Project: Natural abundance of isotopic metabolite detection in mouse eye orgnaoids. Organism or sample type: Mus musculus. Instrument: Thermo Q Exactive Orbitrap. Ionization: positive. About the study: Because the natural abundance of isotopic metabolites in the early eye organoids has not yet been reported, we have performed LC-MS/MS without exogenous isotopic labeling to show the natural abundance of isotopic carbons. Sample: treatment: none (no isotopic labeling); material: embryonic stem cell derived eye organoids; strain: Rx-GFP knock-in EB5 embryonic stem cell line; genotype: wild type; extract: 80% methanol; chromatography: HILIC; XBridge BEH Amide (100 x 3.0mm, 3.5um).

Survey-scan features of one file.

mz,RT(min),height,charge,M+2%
187.045,11.89,2.7e5,-,-
777.990,11.89,2.0e5,-,-
514.967,11.89,1.9e5,-,-
418.988,11.89,1.9e5,-,-
324.040,11.89,1.7e5,-,-
75.445,11.89,1.6e5,-,-
142.948,11.89,1.6e5,-,-
302.944,11.89,1.4e5,-,-
610.054,11.89,1.3e5,-,-
186.978,11.89,1.2e5,-,-
279.093,11.89,1.1e5,-,-
269.048,11.89,9.2e4,-,-
241.031,11.91,1.6e5,-,-
224.185,11.91,1.5e5,-,-
246.933,11.91,1.5e5,-,-
217.092,11.91,1.4e5,-,-
132.131,11.94,2.0e5,-,-
464.018,11.94,1.1e5,-,-
115.063,11.94,1.1e5,-,-
695.988,11.97,1.8e5,-,-
64.010,11.97,1.4e5,-,-
472.939,11.99,3.2e5,-,-
157.143,11.99,2.1e5,-,-
147.148,11.99,1.6e5,-,-
228.180,11.99,1.2e5,-,-
189.133,11.99,1.0e5,-,-
704.977,11.99,9.9e4,-,-
160.097,11.99,9.9e4,-,-
115.105,11.99,9.8e4,-,-
546.021,11.99,9.4e4,-,-
164.930,12.02,2.2e5,-,-
132.130,12.02,1.8e5,-,-
874.964,12.02,1.4e5,-,-
535.476,12.02,1.1e5,-,-
176.147,12.02,1.0e5,-,-
241.161,12.05,1.1e5,-,-
130.958,12.05,9.8e4,-,-
821.982,12.07,1.2e5,-,-
127.086,12.07,1.2e5,-,-
337.989,12.10,1.4e5,-,-
205.155,12.10,1.2e5,-,-
170.081,12.10,1.0e5,-,-
800.948,12.13,4.2e5,-,-
142.124,12.13,1.3e5,-,-
244.960,12.13,1.0e5,-,-
554.941,12.15,4.6e5,-,-
308.091,12.15,9.3e4,-,-
350.992,12.18,7.6e5,-,-
450.976,12.18,3.3e5,-,-
614.983,12.18,1.5e5,-,-
124.087,12.18,1.3e5,-,-
505.954,12.18,1.3e5,-,-
147.016,12.18,1.2e5,-,-
75.444,12.18,1.0e5,-,-
148.023,12.18,1.0e5,-,-
143.136,12.18,1.0e5,-,-
217.164,12.21,1.2e5,-,-
187.063,12.21,1.0e5,-,-
194.129,12.21,8.3e4,-,-
132.131,12.24,2.4e5,-,-
105.046,12.24,2.0e5,-,-
306.977,12.24,1.9e5,-,-
113.071,12.24,1.3e5,-,-
582.994,12.24,1.3e5,-,-
147.094,12.24,1.0e5,-,-
205.146,12.26,1.4e5,-,-
206.148,12.26,1.1e5,-,-
141.102,12.26,1.1e5,-,-
145.152,12.26,1.1e5,-,-
111.091,12.26,1.1e5,-,-
137.107,12.26,1.0e5,-,-
269.018,12.29,3.5e5,-,-
351.019,12.29,2.2e5,-,-
199.145,12.29,1.7e5,-,-
121.969,12.29,1.3e5,-,-
135.074,12.29,1.2e5,-,-
143.081,12.29,1.1e5,-,-
132.084,12.29,1.1e5,-,-
218.009,12.29,1.1e5,-,-
160.125,12.29,1.1e5,-,-
167.048,12.29,1.0e5,-,-
187.012,12.29,1.0e5,-,-
128.108,12.32,1.5e5,-,-
102.093,12.32,1.2e5,-,-
110.060,12.32,1.2e5,-,-
104.988,12.34,8.1e5,-,-
105.004,12.34,1.6e5,-,-
351.030,12.34,1.4e5,-,-
104.963,12.34,1.3e5,-,-
873.025,12.34,1.2e5,-,-
638.511,12.34,1.2e5,-,-
114.093,12.34,1.2e5,-,-
237.172,12.34,1.1e5,-,-
218.051,12.34,1.1e5,-,-
862.982,12.34,1.0e5,-,-
269.013,12.37,6.9e5,-,-
322.970,12.37,2.6e5,-,-
534.974,12.40,3.9e5,-,-
146.925,12.40,1.3e5,-,-
187.126,12.40,1.3e5,-,-
464.018,12.40,1.1e5,-,-
173.983,12.40,1.0e5,-,-
130.124,12.40,9.8e4,-,-
147.084,12.40,9.1e4,-,-
157.143,12.42,9.6e4,-,-
710.958,12.48,2.7e5,-,-
739.979,12.48,2.4e5,-,-
388.022,12.48,1.8e5,-,-
532.960,12.48,1.4e5,-,-
228.180,12.48,1.2e5,-,-
500.991,12.48,1.1e5,-,-
214.141,12.48,1.0e5,-,-
146.117,12.50,1.1e5,-,-
229.141,12.53,2.6e5,-,-
155.118,12.53,1.4e5,-,-
64.010,12.53,1.2e5,-,-
160.107,12.53,1.2e5,-,-
148.088,12.53,1.2e5,-,-
127.086,12.53,1.2e5,-,-
186.966,12.53,1.1e5,-,-
179.139,12.53,1.1e5,-,-
78.956,12.56,3.8e5,-,-
305.000,12.56,1.2e5,-,-
142.133,12.56,1.2e5,-,-
268.970,12.56,9.6e4,-,-
628.956,12.58,2.6e5,-,-
75.444,12.58,1.4e5,-,-
720.513,12.58,1.2e5,-,-
225.205,12.58,1.2e5,-,-
148.023,12.58,1.0e5,-,-
662.472,12.58,9.8e4,-,-
179.039,12.58,9.3e4,-,-
862.982,12.58,9.1e4,-,-
704.978,12.61,1.6e5,-,-
146.014,12.61,1.6e5,-,-
895.997,12.61,1.6e5,-,-
128.948,12.61,1.5e5,-,-
159.168,12.61,1.2e5,-,-
792.960,12.64,1.8e5,-,-
498.468,12.64,9.8e4,-,-
390.936,12.67,6.7e5,-,-
575.975,12.67,4.4e5,-,-
616.976,12.67,3.2e5,-,-
698.978,12.67,2.8e5,-,-
874.962,12.67,1.6e5,-,-
128.958,12.67,1.5e5,-,-
337.989,12.67,1.2e5,-,-
246.933,12.67,1.0e5,-,-
509.946,12.67,1.0e5,-,-
636.943,12.69,3.8e5,-,-
718.946,12.69,3.5e5,-,-
125.071,12.69,2.1e5,-,-
141.102,12.69,1.4e5,-,-
135.103,12.69,1.3e5,-,-
714.952,12.69,1.3e5,-,-
115.105,12.69,1.2e5,-,-
217.164,12.69,1.0e5,-,-
89.071,12.69,1.0e5,-,-
189.002,12.72,3.6e5,-,-
657.978,12.72,2.5e5,-,-
112.895,12.72,2.0e5,-,-
143.118,12.72,1.5e5,-,-
174.141,12.72,1.5e5,-,-
165.104,12.72,1.5e5,-,-
514.967,12.72,1.4e5,-,-
890.937,12.72,1.3e5,-,-
380.027,12.72,1.3e5,-,-
587.955,12.72,1.3e5,-,-
199.145,12.72,1.2e5,-,-
132.097,12.72,1.1e5,-,-
240.033,12.72,8.4e4,-,-
104.988,12.75,7.8e5,-,-
152.022,12.75,1.7e5,-,-
821.982,12.75,1.5e5,-,-
102.093,12.75,1.4e5,-,-
833.963,12.75,1.3e5,-,-
205.155,12.75,1.2e5,-,-
150.086,12.75,1.1e5,-,-
673.951,12.80,1.4e5,-,-
151.097,12.83,2.3e5,-,-
139.086,12.83,1.2e5,-,-
187.009,12.85,2.0e5,-,-
161.992,12.85,1.6e5,-,-
82.945,12.85,1.4e5,-,-
297.006,12.85,1.1e5,-,-
404.972,12.85,1.1e5,-,-
146.014,12.88,1.9e5,-,-
146.025,12.88,1.7e5,-,-
266.923,12.88,1.3e5,-,-
142.948,12.88,1.2e5,-,-
147.016,12.88,1.2e5,-,-
213.123,12.88,1.2e5,-,-
121.969,12.88,1.1e5,-,-
187.023,12.88,1.1e5,-,-
780.980,12.91,1.8e5,-,-
121.065,12.91,1.2e5,-,-
396.985,12.91,1.1e5,-,-
105.047,12.91,7.5e4,-,-
132.130,12.93,1.7e5,-,-
351.029,12.93,1.3e5,-,-
143.081,12.93,1.1e5,-,-
115.063,12.93,8.9e4,-,-
576.476,12.96,1.5e5,-,-
272.006,12.96,1.4e5,-,-
136.076,12.96,1.2e5,-,-
148.023,12.96,1.1e5,-,-
108.250,12.96,9.7e4,-,-
269.026,12.99,9.5e4,-,-
158.099,12.99,8.5e4,-,-
115.050,12.99,7.8e4,-,-
427.094,13.02,2.4e5,-,-
146.013,13.02,1.9e5,-,-
568.991,13.02,1.5e5,-,-
324.040,13.02,1.4e5,-,-
75.444,13.02,1.2e5,-,-
179.139,13.02,1.1e5,-,-
364.046,13.02,1.0e5,-,-
105.038,13.04,2.4e5,-,-
170.081,13.04,1.0e5,-,-
768.999,13.04,1.0e5,-,-
874.963,13.04,9.7e4,-,-
244.960,13.04,7.8e4,-,-
187.004,13.07,7.4e5,-,-
449.076,13.07,4.1e5,-,-
493.040,13.07,3.1e5,-,-
186.966,13.07,1.1e5,-,-
268.947,13.07,9.9e4,-,-
130.124,13.07,9.5e4,-,-
471.058,13.10,3.7e5,-,-
132.130,13.10,1.7e5,-,-
105.021,13.10,1.3e5,-,-
843.516,13.10,1.2e5,-,-
147.053,13.10,1.1e5,-,-
214.164,13.12,1.3e5,-,-
791.022,13.12,1.1e5,-,-
85.048,13.12,9.7e4,-,-
300.053,13.12,9.1e4,-,-
160.107,13.15,1.4e5,-,-
135.103,13.15,1.2e5,-,-
205.155,13.15,1.0e5,-,-
105.046,13.18,2.4e5,-,-
532.960,13.18,1.1e5,-,-
206.148,13.18,1.1e5,-,-
148.023,13.18,9.9e4,-,-
137.107,13.20,1.0e5,-,-
138.052,13.20,1.0e5,-,-
218.009,13.20,1.0e5,-,-
82.026,13.23,2.5e5,-,-
384.021,13.23,1.2e5,-,-
155.118,13.23,9.8e4,-,-
301.035,13.23,9.1e4,-,-
115.063,13.23,8.3e4,-,-
132.084,13.26,1.1e5,-,-
126.055,13.26,9.8e4,-,-
382.015,13.26,8.9e4,-,-
128.948,13.28,1.7e5,-,-
104.980,13.28,1.4e5,-,-
268.970,13.28,1.4e5,-,-
268.950,13.28,1.1e5,-,-
178.059,13.28,1.0e5,-,-
106.999,13.31,3.6e5,-,-
433.028,13.31,1.4e5,-,-
128.958,13.34,1.5e5,-,-
436.012,13.34,9.4e4,-,-
796.953,13.37,1.3e5,-,-
751.958,13.37,1.0e5,-,-
128.948,13.39,1.7e5,-,-
723.065,13.39,1.5e5,-,-
582.994,13.39,1.2e5,-,-
679.102,13.42,1.9e5,-,-
802.516,13.42,1.6e5,-,-
132.130,13.42,1.5e5,-,-
116.089,13.42,1.5e5,-,-
136.076,13.42,1.4e5,-,-
635.139,13.42,1.4e5,-,-
177.069,13.42,1.4e5,-,-
157.097,13.42,1.4e5,-,-
701.083,13.42,1.2e5,-,-
161.993,13.42,1.2e5,-,-
141.102,13.42,1.1e5,-,-
143.081,13.42,1.0e5,-,-
826.477,13.45,1.4e5,-,-
657.120,13.45,1.3e5,-,-
266.923,13.45,8.6e4,-,-
170.081,13.45,7.2e4,-,-
650.993,13.47,1.8e5,-,-
146.014,13.47,1.6e5,-,-
408.058,13.47,1.5e5,-,-
543.981,13.47,1.4e5,-,-
600.018,13.47,1.2e5,-,-
127.087,13.47,1.1e5,-,-
151.016,13.50,1.6e5,-,-
638.512,13.50,1.6e5,-,-
354.009,13.50,1.1e5,-,-
190.153,13.50,9.0e4,-,-
165.013,13.53,5.2e5,-,-
187.011,13.53,1.4e5,-,-
106.086,13.53,1.1e5,-,-
139.086,13.53,9.7e4,-,-
227.991,13.55,7.1e5,-,-
550.949,13.55,1.9e5,-,-
105.004,13.55,1.7e5,-,-
837.954,13.55,1.6e5,-,-
226.976,13.55,1.4e5,-,-
187.024,13.55,1.2e5,-,-
146.925,13.55,1.1e5,-,-
518.015,13.55,1.0e5,-,-
104.980,13.58,1.5e5,-,-
78.031,13.58,1.3e5,-,-
158.146,13.58,1.1e5,-,-
205.155,13.58,8.5e4,-,-
743.974,13.61,5.6e5,-,-
106.026,13.61,5.4e5,-,-
609.490,13.61,4.3e5,-,-
434.984,13.61,4.3e5,-,-
145.134,13.61,3.4e5,-,-
755.953,13.61,2.8e5,-,-
673.951,13.61,2.1e5,-,-
165.105,13.61,1.8e5,-,-
691.994,13.61,1.8e5,-,-
132.130,13.61,1.7e5,-,-
237.172,13.61,1.2e5,-,-
896.499,13.61,1.2e5,-,-
102.093,13.61,1.2e5,-,-
145.152,13.61,9.8e4,-,-
579.969,13.63,6.8e5,2,-
808.936,13.63,3.2e5,-,-
240.033,13.63,1.1e5,-,-
144.985,13.66,6.8e5,-,-
497.966,13.66,6.2e5,-,-
661.971,13.66,5.1e5,-,-
66.333,13.66,3.5e5,-,-
176.099,13.66,2.1e5,-,-
241.161,13.66,1.8e5,-,-
732.994,13.66,1.8e5,-,-
890.937,13.66,1.7e5,-,-
87.749,13.66,1.2e5,-,-
500.992,13.66,1.0e5,-,-
199.107,13.69,1.6e5,-,-
227.175,13.69,1.6e5,-,-
217.104,13.69,1.5e5,-,-
868.953,13.69,1.4e5,-,-
878.956,13.69,1.3e5,-,-
218.051,13.69,1.3e5,-,-
162.951,13.71,1.3e5,-,-
628.956,13.71,1.3e5,-,-
77.072,13.71,1.0e5,-,-
703.976,13.74,6.0e5,-,-
895.998,13.74,3.7e5,-,-
485.986,13.74,2.6e5,-,-
632.950,13.74,2.5e5,-,-
351.019,13.74,2.4e5,-,-
433.035,13.74,2.2e5,-,-
539.470,13.74,1.8e5,-,-
621.472,13.74,1.8e5,-,-
695.988,13.74,1.5e5,-,-
773.995,13.74,1.0e5,-,-
286.978,13.74,9.3e4,-,-
269.013,13.77,7.8e5,-,-
539.972,13.77,5.9e5,1,-
457.969,13.77,4.4e5,-,-
390.993,13.77,4.1e5,-,-
351.023,13.77,3.1e5,-,-
146.025,13.77,2.2e5,-,-
498.468,13.77,1.6e5,-,-
587.955,13.77,1.5e5,-,-
147.053,13.77,1.4e5,-,-
337.989,13.77,1.2e5,-,-
75.444,13.77,1.2e5,-,-
680.989,13.77,1.1e5,-,-
532.960,13.77,9.9e4,-,-
181.105,13.80,1.6e5,-,-
157.143,13.80,1.5e5,-,-
222.131,13.80,1.3e5,-,-
213.123,13.80,1.2e5,-,-
113.071,13.80,1.2e5,-,-
203.148,13.80,1.1e5,-,-
124.087,13.80,9.1e4,-,-
147.094,13.82,8.3e4,-,-
772.994,13.85,5.0e5,2,-
112.896,13.85,2.0e5,-,-
214.141,13.88,1.4e5,-,-
814.996,13.88,1.2e5,-,-
219.143,13.88,1.1e5,-,-
191.097,13.88,8.5e4,-,-
568.490,13.90,5.2e5,-,-
825.976,13.90,3.3e5,-,-
458.970,13.90,2.0e5,-,-
744.474,13.90,1.9e5,-,-
75.445,13.90,1.8e5,-,-
504.077,13.90,1.1e5,-,-
237.172,13.90,9.4e4,-,-
690.991,13.93,7.9e5,-,-
731.993,13.93,7.5e5,-,-
527.489,13.93,5.3e5,2,-
472.996,13.93,3.7e5,-,-
350.983,13.93,2.8e5,-,-
269.022,13.93,1.9e5,-,-
855.498,13.93,1.7e5,-,-
785.475,13.93,1.6e5,-,-
